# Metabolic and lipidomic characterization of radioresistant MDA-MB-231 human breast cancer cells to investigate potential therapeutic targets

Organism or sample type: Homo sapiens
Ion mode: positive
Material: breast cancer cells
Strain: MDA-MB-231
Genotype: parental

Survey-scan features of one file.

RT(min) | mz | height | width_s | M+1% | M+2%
0.60 | 783.3 | 2.1e4 | 5 | - | -
0.60 | 617.1 | 1.9e4 | 7 | 49 | -
0.60 | 783.8 | 1.8e4 | 4 | - | -
0.60 | 1015.5 | 1.8e4 | 1 | - | -
0.60 | 807.1 | 1.6e4 | 1 | - | -
0.60 | 677.2 | 1.5e4 | 3 | - | -
0.60 | 585.1 | 2.1e4 | 7 | - | -
0.60 | 816.4 | 2.1e4 | 4 | - | -
0.60 | 595.9 | 2.1e4 | 6 | - | -
0.60 | 1039.3 | 1.8e4 | 8 | - | -
0.60 | 772.9 | 1.7e4 | 12 | - | -
0.60 | 810.1 | 1.4e4 | 1 | - | -
0.60 | 810.6 | 2.2e4 | 7 | - | -
0.60 | 832.6 | 2.0e4 | 3 | - | -
0.60 | 813.4 | 1.8e4 | 3 | - | -
0.60 | 719.3 | 1.7e4 | 7 | - | -
0.60 | 756.5 | 1.4e4 | 4 | - | -
0.61 | 610.3 | 3.1e4 | 4 | - | -
0.61 | 610.2 | 2.5e4 | 1 | - | -
0.61 | 1086.3 | 1.6e4 | 7 | - | -
0.61 | 1058.3 | 1.4e4 | 4 | - | -
0.61 | 799.8 | 2.7e4 | 7 | - | -
0.61 | 809.5 | 2.6e4 | 3 | - | -
0.61 | 822.7 | 2.3e4 | 3 | - | -
0.61 | 598.7 | 2.0e4 | 3 | - | -
0.61 | 584.7 | 1.9e4 | 2 | - | -
0.61 | 825.0 | 1.8e4 | 4 | - | -
0.61 | 686.1 | 1.8e4 | 2 | - | -
0.61 | 775.6 | 1.5e4 | 3 | - | -
0.61 | 1033.9 | 1.4e4 | 2 | - | -
0.61 | 611.4 | 2.2e4 | 1 | - | -
0.61 | 613.1 | 2.1e4 | 7 | - | -
0.61 | 640.9 | 1.9e4 | 12 | - | -
0.61 | 772.6 | 1.8e4 | 9 | - | -
0.61 | 707.4 | 1.8e4 | 5 | - | -
0.61 | 777.1 | 1.6e4 | 4 | - | -
0.61 | 606.7 | 1.5e4 | 3 | - | -
0.61 | 1010.0 | 2.7e4 | 5 | - | -
0.61 | 703.3 | 1.9e4 | 1 | - | -
0.61 | 770.2 | 1.9e4 | 1 | - | -
0.61 | 582.9 | 1.7e4 | 4 | - | -
0.61 | 579.1 | 2.5e4 | 2 | - | -
0.61 | 616.7 | 2.0e4 | 5 | - | -
0.61 | 563.6 | 2.0e4 | 2 | - | -
0.61 | 614.9 | 1.8e4 | 6 | - | -
0.61 | 719.3 | 1.6e4 | 6 | - | -
0.61 | 562.4 | 1.5e4 | 2 | - | -
0.61 | 897.0 | 1.5e4 | 1 | - | -
0.62 | 578.9 | 3.0e4 | 2 | - | -
0.62 | 1072.2 | 2.0e4 | 3 | - | -
0.62 | 796.5 | 1.9e4 | 11 | 77 | -
0.62 | 638.8 | 1.7e4 | 5 | 63 | -
0.62 | 619.2 | 1.6e4 | 1 | - | -
0.62 | 1028.6 | 1.5e4 | 2 | - | -
0.62 | 590.8 | 1.5e4 | 2 | - | -
0.62 | 794.2 | 1.5e4 | 7 | - | -
0.62 | 833.5 | 1.9e4 | 6 | - | -
0.62 | 614.1 | 1.4e4 | 5 | - | -
0.62 | 790.5 | 2.3e4 | 4 | - | -
0.62 | 616.2 | 1.7e4 | 11 | - | -
0.62 | 762.3 | 2.7e4 | 14 | - | -
0.62 | 792.6 | 2.1e4 | 4 | 68 | -
0.62 | 703.5 | 2.1e4 | 5 | - | -
0.62 | 814.9 | 2.1e4 | 11 | - | -
0.62 | 795.9 | 1.7e4 | 4 | - | -
0.62 | 792.3 | 1.7e4 | 21 | - | -
0.62 | 806.6 | 1.5e4 | 5 | 82 | -
0.62 | 806.3 | 1.5e4 | 2 | 67 | -
0.62 | 508.6 | 2.0e4 | 3 | 42 | -
0.62 | 748.4 | 1.8e4 | 7 | - | -
0.62 | 809.0 | 1.7e4 | 1 | - | -
0.62 | 597.0 | 1.6e4 | 7 | - | -
0.62 | 813.7 | 1.6e4 | 1 | - | -
0.62 | 793.3 | 1.5e4 | 9 | - | -
0.63 | 799.3 | 2.3e4 | 9 | - | -
0.63 | 985.4 | 2.3e4 | 3 | 62 | -
0.63 | 808.7 | 1.9e4 | 3 | - | -
0.63 | 626.1 | 1.7e4 | 11 | - | -
0.63 | 1169.3 | 1.5e4 | 7 | 74 | -
0.63 | 504.5 | 1.5e4 | 4 | - | -
0.63 | 576.7 | 2.6e4 | 18 | - | -
0.63 | 833.1 | 2.3e4 | 4 | 84 | -
0.63 | 758.0 | 2.0e4 | 3 | - | -
0.63 | 563.9 | 1.9e4 | 5 | - | -
0.63 | 597.9 | 1.6e4 | 4 | - | -
0.63 | 622.9 | 2.1e4 | 13 | - | -
0.63 | 591.4 | 1.5e4 | 4 | - | -
0.64 | 782.4 | 2.2e4 | 2 | - | -
0.64 | 832.0 | 2.1e4 | 10 | - | -
0.64 | 627.4 | 1.9e4 | 6 | - | -
0.64 | 770.5 | 1.7e4 | 5 | - | -
0.64 | 522.5 | 1.6e4 | 2 | - | -
0.64 | 600.8 | 1.5e4 | 5 | - | -
0.64 | 794.6 | 1.5e4 | 3 | - | -
0.64 | 805.6 | 1.5e4 | 2 | - | -
0.64 | 720.0 | 2.4e4 | 1 | - | -
0.64 | 592.1 | 2.0e4 | 5 | - | -
0.64 | 748.7 | 1.8e4 | 2 | - | -
0.64 | 822.1 | 1.8e4 | 9 | - | -
0.64 | 719.6 | 1.5e4 | 5 | - | -
